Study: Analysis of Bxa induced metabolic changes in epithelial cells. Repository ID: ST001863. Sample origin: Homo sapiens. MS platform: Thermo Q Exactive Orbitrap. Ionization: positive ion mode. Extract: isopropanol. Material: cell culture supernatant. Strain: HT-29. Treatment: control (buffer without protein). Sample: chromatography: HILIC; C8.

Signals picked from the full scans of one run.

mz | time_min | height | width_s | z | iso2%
707.104 | 1.88 | 2.1e4 | 4 | - | -
261.022 | 1.88 | 2.0e4 | 5 | - | -
239.128 | 1.88 | 2.0e4 | 15 | - | -
254.248 | 1.88 | 1.9e4 | 2 | - | -
480.281 | 1.88 | 1.3e5 | 3 | 1 | -
495.992 | 1.88 | 7.6e4 | 6 | 1 | -
169.086 | 1.88 | 7.5e4 | 5 | - | -
304.176 | 1.88 | 7.4e4 | 3 | - | -
408.369 | 1.88 | 6.7e4 | 2 | - | -
583.255 | 1.88 | 5.3e4 | 2 | 1 | -
208.097 | 1.88 | 4.9e4 | 2 | - | -
401.229 | 1.88 | 4.6e4 | 2 | - | -
287.149 | 1.88 | 3.3e4 | 3 | - | -
406.244 | 1.88 | 3.1e4 | 2 | - | -
390.072 | 1.88 | 3.0e4 | 2 | - | -
155.107 | 1.88 | 3.0e4 | 5 | - | -
377.327 | 1.88 | 2.8e4 | 3 | - | -
292.176 | 1.88 | 2.7e4 | 5 | - | -
422.385 | 1.88 | 2.6e4 | 1 | - | -
382.244 | 1.88 | 2.6e4 | 2 | - | -
257.139 | 1.88 | 2.5e4 | 4 | - | -
165.091 | 1.88 | 2.5e4 | 5 | - | -
213.112 | 1.88 | 2.5e4 | 12 | - | -
200.201 | 1.88 | 2.3e4 | 2 | - | -
582.248 | 1.88 | 2.2e4 | 2 | - | -
181.122 | 1.88 | 2.1e4 | 17 | - | -
179.107 | 1.88 | 2.1e4 | 17 | - | -
283.154 | 1.88 | 2.1e4 | 15 | - | -
306.155 | 1.88 | 2.0e4 | 6 | - | -
297.170 | 1.88 | 1.9e4 | 6 | - | -
550.163 | 1.89 | 1.7e5 | 2 | 1 | -
123.080 | 1.89 | 1.3e5 | 14 | - | -
394.353 | 1.89 | 9.7e4 | 2 | 1 | -
370.332 | 1.89 | 5.7e4 | 2 | - | -
183.102 | 1.89 | 5.6e4 | 3 | - | -
345.202 | 1.89 | 5.4e4 | 2 | - | -
267.159 | 1.89 | 4.2e4 | 3 | - | -
235.190 | 1.89 | 3.3e4 | 2 | - | -
315.134 | 1.89 | 3.1e4 | 3 | - | -
303.180 | 1.89 | 3.1e4 | 2 | - | -
139.075 | 1.89 | 2.5e4 | 4 | - | -
350.218 | 1.89 | 2.5e4 | 3 | - | -
386.363 | 1.89 | 2.2e4 | 1 | - | -
153.091 | 1.89 | 2.2e4 | 17 | - | -
353.117 | 1.89 | 1.9e5 | 2 | 1 | -
309.127 | 1.89 | 1.1e5 | 2 | - | -
256.227 | 1.89 | 8.8e4 | 2 | - | -
214.180 | 1.89 | 8.0e4 | 2 | - | -
452.395 | 1.89 | 7.5e4 | 2 | 1 | -
321.160 | 1.89 | 6.9e4 | 2 | - | -
524.307 | 1.89 | 6.4e4 | 3 | 1 | -
101.060 | 1.89 | 5.6e4 | 2 | - | -
363.311 | 1.89 | 5.5e4 | 2 | - | -
193.159 | 1.89 | 5.2e4 | 2 | - | -
289.165 | 1.89 | 5.2e4 | 2 | - | -
365.223 | 1.89 | 4.6e4 | 2 | - | -
235.154 | 1.89 | 4.3e4 | 2 | - | -
271.154 | 1.89 | 4.2e4 | 2 | - | -
194.081 | 1.89 | 4.2e4 | 2 | - | -
227.128 | 1.89 | 4.1e4 | 4 | - | -
269.138 | 1.89 | 3.9e4 | 4 | - | -
458.348 | 1.89 | 3.8e4 | 2 | - | -
272.222 | 1.89 | 3.4e4 | 2 | - | -
175.148 | 1.89 | 3.2e4 | 2 | - | -
211.133 | 1.89 | 2.5e4 | 16 | - | -
301.119 | 1.89 | 2.4e4 | 2 | - | -
301.090 | 1.89 | 2.4e4 | 2 | - | -
265.069 | 1.89 | 2.4e4 | 2 | - | -
293.196 | 1.89 | 2.3e4 | 2 | - | -
222.112 | 1.89 | 2.3e4 | 2 | - | -
207.138 | 1.89 | 2.3e4 | 2 | - | -
251.128 | 1.89 | 2.2e4 | 6 | - | -
209.117 | 1.89 | 2.0e4 | 4 | - | -
512.416 | 1.90 | 2.0e5 | 2 | 1 | -
178.086 | 1.90 | 1.9e5 | 3 | 1 | 5
438.379 | 1.90 | 1.9e5 | 2 | 1 | -
380.338 | 1.90 | 1.9e5 | 2 | 1 | -
183.078 | 1.90 | 1.9e5 | 2 | - | -
468.390 | 1.90 | 1.8e5 | 2 | 1 | -
424.364 | 1.90 | 1.7e5 | 2 | 1 | -
353.048 | 1.90 | 1.5e5 | 2 | 1 | -
540.448 | 1.90 | 1.4e5 | 2 | 1 | -
556.443 | 1.90 | 1.4e5 | 5 | 1 | -
227.184 | 1.90 | 1.2e5 | 2 | - | -
263.122 | 1.90 | 1.2e5 | 2 | 1 | -
181.026 | 1.90 | 1.1e5 | 2 | - | -
496.421 | 1.90 | 1.1e5 | 2 | 1 | -
258.207 | 1.90 | 1.0e5 | 2 | - | -
584.474 | 1.90 | 9.8e4 | 2 | 1 | -
267.123 | 1.90 | 8.6e4 | 2 | - | -
217.107 | 1.90 | 8.3e4 | 3 | - | -
201.233 | 1.90 | 7.7e4 | 2 | - | -
628.500 | 1.90 | 6.7e4 | 5 | 1 | -
212.165 | 1.90 | 6.4e4 | 2 | - | -
253.144 | 1.90 | 6.3e4 | 2 | - | -
343.188 | 1.90 | 5.8e4 | 2 | - | -
211.169 | 1.90 | 5.6e4 | 2 | - | -
351.207 | 1.90 | 5.5e4 | 2 | - | -
173.201 | 1.90 | 4.5e4 | 2 | - | -
254.212 | 1.90 | 4.4e4 | 2 | - | -
184.170 | 1.90 | 4.2e4 | 2 | - | -
399.028 | 1.90 | 3.7e4 | 2 | - | -
230.175 | 1.90 | 3.6e4 | 2 | - | -
302.269 | 1.90 | 3.6e4 | 2 | - | -
548.504 | 1.90 | 3.4e4 | 2 | - | -
235.118 | 1.90 | 3.4e4 | 2 | - | -
128.107 | 1.90 | 3.4e4 | 2 | - | -
309.030 | 1.90 | 3.3e4 | 1 | - | -
232.191 | 1.90 | 3.3e4 | 1 | - | -
198.053 | 1.90 | 3.3e4 | 2 | - | -
279.093 | 1.90 | 3.2e4 | 2 | - | -
155.047 | 1.90 | 3.0e4 | 1 | - | -
100.112 | 1.90 | 3.0e4 | 4 | - | -
444.333 | 1.90 | 2.9e4 | 2 | - | -
272.258 | 1.90 | 2.9e4 | 1 | - | -
245.138 | 1.90 | 2.8e4 | 3 | - | -
240.196 | 1.90 | 2.8e4 | 2 | - | -
502.374 | 1.90 | 2.7e4 | 2 | - | -
171.186 | 1.90 | 2.4e4 | 1 | - | -
201.112 | 1.90 | 2.3e4 | 2 | - | -
454.374 | 1.90 | 2.3e4 | 2 | - | -
210.112 | 1.90 | 2.3e4 | 1 | - | -
232.170 | 1.90 | 2.2e4 | 2 | - | -
568.333 | 1.90 | 2.1e4 | 2 | - | -
198.149 | 1.90 | 2.1e4 | 2 | - | -
259.144 | 1.90 | 2.1e4 | 1 | - | -
465.181 | 1.90 | 2.1e4 | 1 | - | -
352.306 | 1.90 | 2.0e4 | 2 | - | -
218.154 | 1.90 | 2.0e4 | 2 | - | -
391.342 | 1.90 | 1.9e4 | 2 | - | -
216.159 | 1.90 | 1.9e4 | 2 | - | -
128.143 | 1.91 | 3.6e4 | 2 | - | -
637.306 | 1.92 | 4.2e4 | 3 | 1 | -
369.352 | 1.92 | 3.0e4 | 15 | - | -
239.149 | 1.93 | 3.5e4 | 29 | - | -
672.526 | 1.93 | 5.1e4 | 4 | 1 | -
718.023 | 1.93 | 2.3e4 | 19 | - | -
614.484 | 1.94 | 2.0e5 | 5 | 1 | -
147.931 | 1.94 | 1.9e5 | 2 | - | -
149.931 | 1.94 | 1.7e5 | 2 | - | -
188.958 | 1.94 | 1.3e5 | 2 | - | -
260.165 | 1.94 | 2.8e4 | 10 | - | -
212.074 | 1.94 | 2.6e4 | 9 | - | -
658.511 | 1.95 | 1.6e5 | 4 | 1 | 11
600.469 | 1.95 | 1.4e5 | 4 | 1 | 6
158.027 | 1.95 | 1.2e5 | 7 | 1 | -
190.957 | 1.95 | 1.1e5 | 2 | - | -
141.000 | 1.95 | 3.9e4 | 7 | - | -
716.552 | 1.95 | 2.2e4 | 5 | 1 | -
207.159 | 1.95 | 5.0e4 | 11 | - | -
644.495 | 1.96 | 9.2e4 | 5 | 1 | -
606.063 | 1.96 | 3.0e4 | 10 | - | -
316.285 | 1.96 | 2.7e4 | 12 | - | -
702.537 | 1.97 | 6.7e4 | 7 | 1 | 13
339.049 | 1.97 | 5.8e4 | 9 | - | -
366.549 | 1.97 | 4.3e4 | 9 | - | -
392.316 | 1.97 | 3.8e4 | 10 | 1 | -
286.274 | 1.97 | 3.4e4 | 12 | 1 | -
550.629 | 1.97 | 2.6e4 | 8 | - | -
417.556 | 1.97 | 2.5e4 | 10 | - | -
556.055 | 1.98 | 6.4e4 | 10 | - | -
418.554 | 1.98 | 4.0e4 | 11 | - | -
471.557 | 1.98 | 2.2e4 | 10 | - | -
720.020 | 1.98 | 1.9e4 | 14 | - | -
393.051 | 1.99 | 1.6e5 | 11 | - | -
358.332 | 1.99 | 1.4e5 | 11 | 1 | -
746.563 | 1.99 | 2.5e4 | 10 | 1 | -
608.060 | 1.99 | 2.1e4 | 9 | - | -
716.026 | 1.99 | 2.0e4 | 18 | - | -
732.547 | 1.99 | 2.0e4 | 11 | - | -
552.061 | 1.99 | 1.9e5 | 10 | - | -
553.059 | 1.99 | 1.6e5 | 11 | - | -
605.064 | 1.99 | 7.3e4 | 13 | - | -
230.047 | 1.99 | 4.3e4 | 11 | - | -
688.521 | 1.99 | 4.2e4 | 10 | - | -
364.552 | 1.99 | 4.2e4 | 9 | - | -
419.553 | 1.99 | 3.1e4 | 10 | - | -
473.554 | 1.99 | 2.7e4 | 9 | - | -
71.037 | 1.99 | 2.5e4 | 9 | - | -
196.067 | 1.99 | 1.9e4 | 10 | - | -
342.045 | 2.00 | 1.9e5 | 11 | - | -
444.057 | 2.00 | 1.7e5 | 11 | 1 | -
554.058 | 2.00 | 1.6e5 | 10 | 1 | -
497.061 | 2.00 | 1.4e5 | 12 | - | -
551.062 | 2.00 | 1.3e5 | 10 | - | -
550.064 | 2.00 | 9.2e4 | 11 | - | -
181.038 | 2.00 | 8.9e4 | 10 | - | -
503.052 | 2.00 | 6.4e4 | 11 | - | -
232.044 | 2.00 | 5.5e4 | 11 | - | -
495.064 | 2.00 | 5.4e4 | 12 | - | -
660.064 | 2.00 | 4.8e4 | 13 | - | -
450.048 | 2.00 | 4.8e4 | 11 | - | -
344.042 | 2.00 | 4.7e4 | 10 | - | -
365.551 | 2.00 | 4.7e4 | 10 | - | -
337.052 | 2.00 | 3.1e4 | 10 | - | -
234.041 | 2.00 | 2.9e4 | 11 | - | -
392.052 | 2.00 | 2.7e4 | 9 | - | -
557.053 | 2.00 | 2.7e4 | 7 | 1 | -
88.064 | 2.00 | 2.5e4 | 11 | - | -
397.045 | 2.00 | 2.5e4 | 11 | - | -
